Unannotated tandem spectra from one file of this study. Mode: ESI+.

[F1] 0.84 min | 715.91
mz,intensity
319.19,100
397.27,90
597.34,80
515.34,66
401.17,61
398.22,18
320.25,16
516.46,16
598.29,15
402.23,13
596.63,5
315.29,4
283.11,4
284.11,3
396.30,3
383.09,3
519.36,3
298.36,2
484.30,2
595.29,1
355.30,1

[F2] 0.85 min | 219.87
mz,intensity
119.06,100
201.01,23
102.01,19
159.81,12
202.53,11
117.82,11
89.99,7
73.91,5
130.18,5
131.97,5
179.17,4
148.04,4
85.04,3
120.19,2
89.46,2
94.90,1
149.28,1
146.01,1

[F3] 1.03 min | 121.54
mz,intensity
93.89,100
103.93,61
93.06,52
80.98,32
95.08,17
116.40,7
90.94,6
92.36,2

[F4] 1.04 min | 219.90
mz,intensity
119.00,100
202.09,40
102.08,28
201.09,25
173.06,15
203.03,14
117.04,12
119.93,11
118.20,10
174.16,9
176.11,8
132.15,6
130.14,6
83.93,5
145.01,5
210.21,4
163.99,4
159.03,4
89.90,4
106.96,3
170.95,3
115.83,3

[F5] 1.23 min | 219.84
mz,intensity
118.94,100
102.10,34
201.81,34
200.74,22
147.85,14
176.03,13
118.13,11
159.03,10
197.31,8
203.01,8
117.21,8
73.64,7
101.54,6
138.02,5
160.91,5
173.11,5
151.01,5
133.12,5
120.16,5
177.34,5
103.77,4
89.89,4

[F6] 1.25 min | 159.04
mz,intensity
113.86,100
112.92,24
111.91,15
73.94,12
98.84,7
114.86,7
131.94,5
116.93,4
99.82,3
140.96,2
72.79,2
69.95,1
115.91,1

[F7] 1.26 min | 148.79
mz,intensity
129.99,100
101.92,15
130.84,11

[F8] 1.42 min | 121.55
mz,intensity
93.92,100
104.03,32
92.96,28
81.00,11
103.23,5
121.49,5
107.41,4
91.96,3
116.71,3
108.96,3
95.23,3
79.91,2
90.55,2

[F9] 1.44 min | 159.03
mz,intensity
113.90,100
112.93,24
111.94,17
73.94,12
114.88,6
98.77,6
131.81,5
116.87,4
99.85,3
140.95,2
72.73,2
69.91,2

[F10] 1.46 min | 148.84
mz,intensity
130.00,100
101.92,14
130.91,11

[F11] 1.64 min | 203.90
mz,intensity
184.97,100
142.96,88
186.12,33
99.90,27
125.92,15
143.85,11
115.96,11
112.91,10
125.07,8
174.98,8
158.02,7
192.03,6
167.06,6
97.94,6
182.32,5
70.05,5
160.72,5
161.52,5
192.64,4
172.13,4
181.20,4
175.90,4

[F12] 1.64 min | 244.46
mz,intensity
226.07,100
227.04,69
224.98,33
217.03,24
185.00,19
180.99,19
228.09,18
155.88,17
128.96,11
119.94,10
146.96,10
209.10,8
184.05,7
199.99,6
214.10,6
198.10,5
215.05,4
197.02,4
198.95,4
111.91,4
186.02,4
194.97,4

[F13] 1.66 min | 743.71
mz,intensity
319.17,100
425.25,91
625.35,79
543.39,62
401.20,62
426.36,17
626.35,16
544.35,14
320.20,12
402.13,11
624.38,6
343.31,6
519.33,5
542.35,3
424.26,3
284.12,3
383.26,2
725.37,2
283.11,2
484.44,2
301.14,2
355.33,1

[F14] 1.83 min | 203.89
mz,intensity
184.98,100
142.87,55
185.92,44
99.95,22
158.13,15
124.97,13
112.87,13
175.01,11
191.87,9
160.94,8
126.06,8
144.02,8
182.84,6
186.99,4
98.07,4
153.17,4
87.82,4
167.06,4
130.14,4
171.98,3
159.95,3
133.05,3

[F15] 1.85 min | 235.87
mz,intensity
165.96,100
207.08,58
161.99,51
109.93,44
117.98,22
190.01,18
217.01,15
137.91,12
166.91,7
208.03,6
217.98,6
69.86,6
163.01,5
191.00,5
110.96,2
174.14,2
119.07,2
148.96,1
121.83,1
192.11,1

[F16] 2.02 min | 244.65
mz,intensity
227.03,100
180.99,50
217.01,47
228.01,33
226.07,31
155.88,31
119.94,23
184.96,21
199.99,12
147.06,12
185.94,8
129.03,7
131.88,7
183.95,6
235.98,5
214.04,5
99.99,5
199.04,5
202.97,5
215.14,5
235.23,4
148.04,4

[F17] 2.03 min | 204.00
mz,intensity
185.02,100
186.07,47
142.88,43
126.03,15
158.97,14
87.75,14
194.59,13
183.56,11
143.90,10
112.94,10
157.96,10
167.11,9
161.08,9
126.89,8
113.92,8
77.95,7
192.51,7
120.84,7
100.01,7
187.23,7
172.13,6
84.94,6

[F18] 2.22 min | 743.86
mz,intensity
319.21,100
425.26,98
625.35,79
543.40,62
401.22,58
426.28,22
626.43,19
544.50,15
320.21,14
402.20,12
283.08,5
519.35,4
343.38,3
624.47,3
424.33,3
383.25,3
484.31,3
542.35,2
284.17,2
301.20,2
725.41,2
726.37,2

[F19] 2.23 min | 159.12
mz,intensity
113.87,100
112.85,29
111.92,20
73.88,12
114.86,8
98.78,7
131.82,6
116.97,4
72.74,3
69.86,3
99.81,2
140.91,2
115.96,1

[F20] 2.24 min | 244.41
mz,intensity
226.02,100
226.99,56
225.01,37
228.04,21
217.05,21
181.03,20
155.93,17
185.01,13
119.86,11
128.95,9
146.94,8
199.90,8
198.11,6
215.17,5
208.97,5
184.05,5
199.01,5
121.01,5
185.96,5
200.97,4
131.89,4
153.03,4

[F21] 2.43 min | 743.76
mz,intensity
319.19,100
425.23,97
625.35,76
401.23,70
543.40,63
544.43,17
626.34,16
426.23,15
402.21,10
320.24,10
283.07,6
624.30,5
519.27,4
383.19,3
424.27,3
725.31,3
343.24,3
284.18,3
542.44,2
301.14,2
423.31,1
520.38,1

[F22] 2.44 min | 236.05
mz,intensity
165.93,100
207.00,62
162.04,55
109.90,42
117.92,25
189.98,17
217.03,16
138.01,12
166.91,10
208.01,7
163.08,6
69.87,6
218.02,6
190.99,5
110.89,4
173.92,2
132.02,2
219.02,2
118.91,2
148.98,2
138.98,1
209.11,1

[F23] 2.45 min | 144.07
mz,intensity
96.86,100
100.88,28
134.39,12
131.28,9
97.86,7
132.00,5
122.40,4
101.94,3
124.92,2
122.97,2
135.14,2
125.93,2

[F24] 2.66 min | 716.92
mz,intensity
319.23,100
597.33,98
397.26,73
515.34,67
401.20,54
598.31,32
398.22,23
516.38,17
320.20,13
402.23,12
599.35,4
283.06,3
519.46,3
403.17,3
517.41,3
284.28,2
383.31,2
321.22,2
315.34,2
484.39,2
399.31,2
396.58,2

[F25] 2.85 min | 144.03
mz,intensity
96.87,100
100.91,27
131.27,13
134.54,9
97.87,8
132.02,6
122.37,5
124.93,4
133.83,3
123.03,2
101.89,2
126.04,1
135.17,1

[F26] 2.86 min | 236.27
mz,intensity
165.97,100
161.99,59
207.05,58
109.91,43
117.94,20
189.98,18
216.97,16
137.88,12
166.98,11
218.03,8
208.04,7
69.85,7
190.97,6
162.98,5
110.98,4
219.03,2
131.94,2
209.10,2
148.92,1
121.90,1

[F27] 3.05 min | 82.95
mz,intensity
70.29,100
79.24,61
70.91,32
79.89,16

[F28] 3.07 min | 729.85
mz,intensity
319.21,100
411.23,96
611.36,74
401.28,68
529.40,64
612.35,21
412.26,21
519.34,21
530.51,13
402.31,13
320.17,11
610.40,11
520.34,6
711.49,6
284.18,4
283.12,4
528.46,3
383.20,3
712.44,3
410.27,3
710.33,3
425.35,3

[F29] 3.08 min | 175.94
mz,intensity
156.99,100
157.97,71
59.84,44
115.90,34
130.00,24
158.91,21
166.53,3
113.95,3
139.93,2
130.97,2
111.93,2
116.90,2
163.50,2
128.99,2
69.81,2
114.88,1
60.85,1
131.95,1
155.19,1
165.90,1

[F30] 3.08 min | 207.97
mz,intensity
189.90,100
190.94,29
188.97,24
139.90,14
181.05,14
178.95,11
198.77,11
191.99,10
122.92,9
166.03,8
138.98,6
137.07,6
195.23,5
186.96,5
177.81,5
163.02,4
161.97,4
164.10,4
83.98,4
198.02,3
179.93,3
119.89,3

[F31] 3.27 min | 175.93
mz,intensity
157.00,100
157.97,71
59.84,41
115.88,35
129.99,26
158.91,19
166.55,4
113.98,3
111.94,2
117.01,2
139.97,2
130.97,2
165.98,2
163.19,2
128.88,2
69.88,2
114.87,1
131.97,1
145.10,1
154.95,1

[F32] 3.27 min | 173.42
mz,intensity
126.98,100
155.06,45
158.46,41
164.90,38
127.99,24
128.93,23
155.91,21
129.99,18
145.01,15
130.95,15
164.10,12
154.00,12
83.91,9
143.08,8
136.84,8
69.95,8
162.23,8
161.47,7
85.91,7
137.84,7
104.90,7
97.93,7

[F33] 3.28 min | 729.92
mz,intensity
319.21,100
411.18,86
611.36,71
401.19,59
529.35,57
519.30,24
412.25,21
612.35,16
530.42,13
402.30,12
320.28,11
520.37,6
282.99,5
610.43,5
528.40,4
711.45,4
300.99,3
410.30,3
305.20,3
383.18,3
710.30,3
625.51,2

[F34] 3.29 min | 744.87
mz,intensity
625.36,100
319.21,97
425.25,92
543.36,62
401.23,57
626.39,27
426.30,23
544.42,18
320.22,16
402.20,15
519.39,6
427.31,4
343.45,4
283.10,4
627.38,4
545.44,3
383.10,3
484.41,2
284.20,2
403.29,2
725.41,2
326.33,1

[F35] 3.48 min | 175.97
mz,intensity
157.01,100
157.96,78
59.81,46
115.93,36
129.95,24
158.92,22
166.44,3
139.97,3
113.97,3
111.92,3
116.87,3
69.84,2
130.99,2
114.90,2
165.93,2
60.92,1
131.91,1
163.89,1
128.90,1
71.91,1
163.28,1
133.07,1

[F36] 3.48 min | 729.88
mz,intensity
319.17,100
411.18,88
611.35,87
401.25,65
529.36,65
412.22,22
612.34,22
519.31,21
530.44,19
320.13,17
402.20,12
610.42,7
711.48,6
283.02,5
520.27,5
528.40,4
410.37,4
329.33,3
383.24,3
409.24,3
284.18,3
625.43,3

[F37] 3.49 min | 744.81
mz,intensity
319.17,100
625.34,97
425.21,93
543.41,74
401.21,64
426.27,26
626.46,26
544.39,22
320.31,13
402.18,13
625.87,7
627.59,5
519.30,4
484.18,4
545.36,3
283.29,3
284.16,3
403.16,2
427.22,2
725.48,2
383.20,2
343.37,2

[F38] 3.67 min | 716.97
mz,intensity
319.17,100
597.29,96
397.25,84
515.38,71
401.20,58
598.30,29
516.34,19
398.27,19
320.21,17
402.15,12
599.51,4
283.04,3
519.38,3
399.15,3
517.36,2
383.18,2
697.44,2
596.78,2
403.31,2
672.12,2
301.17,2
484.33,1

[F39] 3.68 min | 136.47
mz,intensity
118.87,100
123.93,83
132.86,72
124.46,34
133.58,15
114.87,15
125.02,14
115.57,12
127.23,12
90.93,7
94.90,6
69.86,6
119.94,5
136.49,5
117.61,3
96.55,3
107.99,3
87.51,3
108.92,3
56.79,2
86.08,2
113.28,2

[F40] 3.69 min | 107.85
mz,intensity
78.98,100
98.00,86
92.81,64
101.77,56
95.32,54
104.13,26
102.44,25
83.96,23
85.45,18
88.86,17
105.95,14
99.05,12
91.04,12
96.41,11
93.86,10
100.78,9
92.04,9
83.42,8
61.05,8
84.86,8
81.04,6
79.82,4

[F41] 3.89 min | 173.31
mz,intensity
154.93,100
154.01,80
127.04,52
158.29,40
127.83,39
164.00,34
128.91,30
145.98,28
125.93,26
144.87,26
155.96,24
83.99,23
143.97,22
151.45,22
129.94,20
162.96,17
69.88,17
115.93,17
111.97,16
85.94,14
86.89,14
100.93,13

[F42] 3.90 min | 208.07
mz,intensity
189.85,100
190.95,23
188.99,21
136.96,14
161.98,12
181.06,8
198.39,8
179.04,7
139.09,7
122.78,7
139.90,6
163.96,5
199.12,5
120.00,4
195.31,4
192.00,4
165.95,4
183.85,4
71.88,4
186.64,3
122.05,3
147.00,3

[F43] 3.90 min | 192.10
mz,intensity
173.88,100
182.96,57
172.97,55
161.94,25
175.02,17
183.57,11
122.86,9
147.05,5
162.52,5
165.19,5
171.12,5
148.94,4
180.35,4
151.91,3
118.13,3
149.83,3
179.19,3
158.90,3
145.04,2
69.83,2
152.98,2
182.01,2

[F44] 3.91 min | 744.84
mz,intensity
319.16,100
625.34,95
425.25,88
543.37,66
401.23,56
626.35,24
426.24,23
544.43,18
320.20,15
402.22,11
519.48,5
343.40,4
284.18,3
545.42,3
627.44,3
427.27,3
383.34,2
283.03,2
403.33,2
624.76,2
321.14,1
301.04,1

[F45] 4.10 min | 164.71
mz,intensity
145.91,100
146.90,83
152.10,53
143.33,40
120.86,23
118.85,21
119.78,19
121.98,13
94.83,13
123.05,12
152.77,11
136.88,8
143.92,7
135.96,5
154.92,3
59.80,3
150.22,3
109.01,3
155.48,2
156.08,2
104.93,2
124.07,2

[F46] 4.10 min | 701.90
mz,intensity
319.20,100
383.18,82
583.35,75
519.33,62
501.38,61
401.21,61
201.05,25
384.17,17
520.33,16
584.41,16
320.22,13
502.35,12
402.23,12
582.33,8
683.34,7
382.34,6
305.23,5
397.21,5
597.40,5
500.38,4
381.23,4
283.18,3

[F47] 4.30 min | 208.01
mz,intensity
181.03,100
189.92,98
191.96,57
165.92,42
190.97,39
189.00,27
139.93,24
164.01,18
135.93,12
178.93,11
195.73,11
198.35,11
124.94,10
137.12,8
199.31,8
122.98,8
163.07,7
83.85,6
148.11,4
176.24,4
176.97,4
179.91,4

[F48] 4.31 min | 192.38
mz,intensity
173.92,100
182.98,67
183.55,32
174.92,26
172.95,23
161.99,21
122.98,8
146.81,6
169.78,6
147.41,5
165.09,5
166.02,5
168.29,5
148.96,4
158.82,4
184.10,3
176.65,3
145.90,3
182.47,3
118.07,3
144.86,3
171.55,3

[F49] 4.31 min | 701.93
mz,intensity
319.17,100
383.23,95
583.29,84
501.38,75
401.24,67
519.41,60
201.02,24
584.37,23
502.37,19
384.25,18
320.17,17
520.31,14
402.37,12
597.36,9
683.32,8
305.17,8
397.28,8
582.30,6
382.27,5
684.32,4
381.25,4
284.15,4

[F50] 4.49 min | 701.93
mz,intensity
319.19,100
583.28,85
383.22,82
501.39,57
519.32,56
401.22,55
201.05,23
584.28,20
384.25,15
520.38,14
320.27,12
502.40,11
402.20,11
582.36,9
397.37,8
305.17,8
597.28,5
684.35,5
683.34,5
283.01,5
301.14,4
385.17,4

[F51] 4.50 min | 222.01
mz,intensity
202.99,100
203.98,36
174.99,28
103.99,26
128.96,15
204.89,14
163.01,12
185.98,9
176.10,8
177.01,7
200.45,5
178.04,4
213.52,3
212.99,3
193.09,3
200.99,3
209.93,3
198.98,2
194.15,2
134.99,2
212.39,2
160.92,2

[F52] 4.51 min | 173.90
mz,intensity
126.99,100
156.03,69
164.94,52
155.05,43
160.42,32
158.71,32
144.97,29
128.03,28
128.91,26
146.02,25
163.96,24
130.96,23
165.49,17
143.75,15
162.59,15
163.39,15
150.88,10
151.50,9
147.12,9
137.84,9
69.73,8
104.90,8

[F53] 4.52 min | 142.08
mz,intensity
132.08,100
123.95,86
71.79,36
98.21,26
61.04,25
115.21,21
114.04,19
85.01,13
125.14,8
106.08,7
97.04,5

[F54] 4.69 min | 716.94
mz,intensity
597.30,100
319.17,85
397.19,76
515.37,63
401.19,47
598.24,30
516.36,19
398.27,16
320.19,14
402.22,10
284.12,4
283.03,3
599.34,3
383.33,3
315.33,2
396.64,2
517.52,2
697.53,2
321.32,2
399.50,2
484.37,2
519.46,1

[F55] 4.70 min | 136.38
mz,intensity
123.84,100
132.99,96
118.90,84
124.56,60
114.86,20
127.00,16
127.56,11
109.00,8
115.38,7
117.93,6
133.94,5
108.07,4
119.85,4
104.76,3
86.03,3
94.76,3
90.96,3
115.95,3
96.10,3
113.06,2
132.19,2
91.95,2

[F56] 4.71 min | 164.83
mz,intensity
146.89,100
145.96,71
118.91,22
119.87,16
122.89,16
120.91,15
152.10,12
143.39,12
136.94,11
121.90,9
95.00,8
155.34,6
135.95,6
152.90,5
143.93,3
109.03,3
155.97,2
148.11,2
149.94,2
71.07,2
142.86,2
104.97,1

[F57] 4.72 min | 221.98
mz,intensity
203.03,100
103.96,34
204.02,30
175.02,30
128.93,27
176.07,18
204.94,11
163.01,8
177.93,7
177.04,6
192.06,5
213.66,5
209.99,5
185.90,4
200.65,4
133.91,4
211.55,4
194.22,3
193.15,3
212.40,3
213.00,3
178.88,3

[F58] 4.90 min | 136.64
mz,intensity
118.91,100
123.84,34
124.41,19
132.76,18
133.43,10
91.02,9
120.02,7
127.49,7
125.18,7
115.41,7
114.88,5
109.05,4
69.97,4
94.85,4
108.07,3
130.82,3
68.85,3
122.01,3
109.91,3
80.94,3
113.00,2
96.76,2

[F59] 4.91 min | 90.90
mz,intensity
71.79,100
61.89,61
61.23,27
60.60,6
78.47,5
72.89,4
77.79,3
82.43,3
58.70,2
85.91,2
69.88,2

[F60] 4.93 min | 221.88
mz,intensity
203.00,100
174.93,36
204.00,25
104.02,17
128.96,17
162.87,10
175.96,9
186.06,9
205.01,8
177.00,7
177.94,4
210.32,4
212.33,4
136.89,3
197.05,3
193.97,3
193.03,3
213.06,3
209.32,3
208.27,3
160.13,2
195.10,2

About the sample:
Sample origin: Streptomyces coelicolor
MS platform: LTQ FT
Preparation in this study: nanoDESI-MS directly from colonies on agar; polar and non-polar extraction solvents; LTQ FT instrument.
Study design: Streptomyces coelicolor colonies on agar were analysed by nanoDESI-MS to test the effect of an actinobacterial signaling metabolite (HYM) compared with untreated controls. Colonies were sampled over several days in polar and non-polar modes.
Method: nanoDESI-MS polar
Time: day 2
Material: colony on agar
Treatment: untreated control
Project: Streptomyces coelicolor vs. bacterial signaling molecules
